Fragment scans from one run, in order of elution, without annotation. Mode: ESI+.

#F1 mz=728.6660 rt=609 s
mass:
131.087 355.301 384.323 401.347 647.650 665.595 683.606 705.580 705.614 728.659
I(rel):
2 2 33 28 4 100 46 30 12 11

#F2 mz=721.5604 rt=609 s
mass:
355.307 356.309 384.327 385.329 386.336 402.356 666.603 668.596 704.636 721.562
I(rel):
10 15 55 46 13 17 28 44 39 100

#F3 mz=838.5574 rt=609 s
mass:
109.107 155.078 158.153 402.365 561.497 577.511 578.536 667.585 803.588
I(rel):
7 31 24 100 15 45 15 64 53

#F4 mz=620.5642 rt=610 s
mass:
107.080 135.114 356.366 393.350 395.365 399.393 411.353 411.376 413.374 567.489
I(rel):
10 8 37 39 52 39 100 53 67 31

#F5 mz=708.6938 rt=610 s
mass:
100.111 161.127 364.361 381.385 645.630 655.551 663.634 672.556
I(rel):
3 2 8 14 100 6 48 3

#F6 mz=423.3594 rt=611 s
mass:
57.074 93.068 95.084 133.061 136.077 147.083 148.084 175.146 220.164 405.334
I(rel):
31 30 80 36 36 50 100 54 46 62

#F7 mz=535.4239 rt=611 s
mass:
81.072 94.067 248.202 281.056 290.245 297.192 332.293 332.315 518.230 535.425
I(rel):
9 10 53 18 58 9 100 14 15 77

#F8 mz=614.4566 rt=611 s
mass:
290.252 299.262 332.295 516.466 535.431 561.498 578.553 579.419 596.428 596.557
I(rel):
32 29 61 31 100 21 56 21 74 41

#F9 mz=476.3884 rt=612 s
mass:
80.051 81.071 109.103 121.066 135.080 147.081 161.093 347.185 397.336 397.353
I(rel):
100 4 3 24 3 11 5 3 12 18

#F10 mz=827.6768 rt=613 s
mass:
397.345 419.327 431.328 431.385 742.512 792.572 792.688 809.573 809.625 810.607
I(rel):
11 100 99 5 6 8 7 10 19 3

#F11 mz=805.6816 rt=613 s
mass:
83.086 121.064 135.081 139.149 147.079 165.164 325.254 397.344 409.344 805.673
I(rel):
13 20 3 4 3 3 4 100 91 23

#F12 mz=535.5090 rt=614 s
mass:
94.067 147.062 248.200 281.052 326.983 332.296 332.312 381.289 415.036 518.244
I(rel):
16 26 79 100 17 64 17 18 87 28

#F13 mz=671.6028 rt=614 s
mass:
372.327 384.333 389.353 401.350 581.546 599.437 599.516 599.552 653.604 671.597
I(rel):
51 14 18 10 11 24 23 11 100 13

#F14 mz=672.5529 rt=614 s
mass:
165.090 181.120 372.320 373.331 427.357 591.506 600.554 609.484 654.596 655.501
I(rel):
42 10 9 20 16 12 16 54 100 21

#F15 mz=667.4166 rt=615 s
mass:
384.323 385.333 386.346 403.364 423.352 599.417 621.401 621.424 632.543 649.647
I(rel):
6 4 10 10 4 100 14 10 4 30

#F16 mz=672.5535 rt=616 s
mass:
165.092 372.327 373.335 384.321 390.358 429.380 609.487 636.583 637.504 654.604
I(rel):
27 16 33 17 13 19 53 13 16 100

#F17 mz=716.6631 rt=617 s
mass:
372.326 375.341 384.320 401.353 639.583 653.588 657.596 663.580 681.594 699.609
I(rel):
40 34 42 36 74 100 37 43 28 27

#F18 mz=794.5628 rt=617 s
mass:
229.108 335.250 337.274 351.364 495.403 579.457 597.473 615.498 773.506 794.567
I(rel):
15 13 17 12 19 14 100 41 21 60

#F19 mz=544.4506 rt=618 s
mass:
95.085 111.119 133.060 256.270 268.259 355.313 508.426 508.448 526.453
I(rel):
10 8 5 6 11 14 15 3 100

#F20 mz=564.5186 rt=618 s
mass:
71.090 85.103 89.059 133.087 173.076 177.168 276.237 361.326 393.321 564.514
I(rel):
4 4 12 2 7 6 9 5 8 100

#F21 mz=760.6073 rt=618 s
mass:
355.299 384.326 401.352 498.372 665.599 683.608 701.615 725.597 760.606
I(rel):
4 30 31 3 100 26 58 2 27

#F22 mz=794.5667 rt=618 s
mass:
211.101 229.107 335.256 337.276 339.287 351.362 495.410 597.470 615.491 759.554
I(rel):
6 11 23 39 6 6 22 100 99 6

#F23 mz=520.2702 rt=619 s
mass:
46.070 89.061 95.088 135.081 147.074 149.022 215.132 520.262
I(rel):
68 37 26 10 11 32 13 100

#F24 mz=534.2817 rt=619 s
mass:
60.084 121.100 155.069 173.080 173.094 516.467 517.222 517.246 534.284
I(rel):
15 5 29 22 3 24 100 62 15

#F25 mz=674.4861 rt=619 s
mass:
105.071 358.310 375.334 384.327 401.344 533.448 533.463 639.474 639.577 657.594
I(rel):
5 48 13 23 8 6 12 5 100 33

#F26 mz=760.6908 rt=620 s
mass:
384.327 401.352 498.371 647.586 665.599 666.597 683.608 701.618 702.638 760.680
I(rel):
26 29 3 2 100 3 11 40 2 10

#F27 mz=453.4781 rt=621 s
mass:
60.082 80.049 107.049 120.060 130.160 198.191 394.367 394.391 394.410 394.454
I(rel):
2 4 3 6 8 6 6 48 100 8

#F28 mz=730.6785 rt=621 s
mass:
184.072 384.324 386.343 403.371 667.541 667.608 685.626 694.630 695.636 730.668
I(rel):
17 25 37 23 12 100 11 30 14 11

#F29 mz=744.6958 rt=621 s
mass:
276.270 355.072 384.332 386.342 401.358 403.366 667.603 667.632 685.610 726.552
I(rel):
11 13 22 54 24 38 100 28 56 23

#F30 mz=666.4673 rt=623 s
mass:
381.384 382.390 383.392 384.407 385.335 495.269 551.325 607.389 648.646 666.466
I(rel):
9 13 10 14 11 16 17 19 100 36

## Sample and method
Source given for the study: unidentified soil organisms
Acquired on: TripleTOF 5600
Study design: Untargeted metabolomics of soil samples was used to study how soil metabolites change under different nitrogen deposition conditions.
Method: positive mode, TripleTOF 5600
Material: soil
Study: Nitrogen deposition soil samples
Keywords: untargeted soil metabolomics
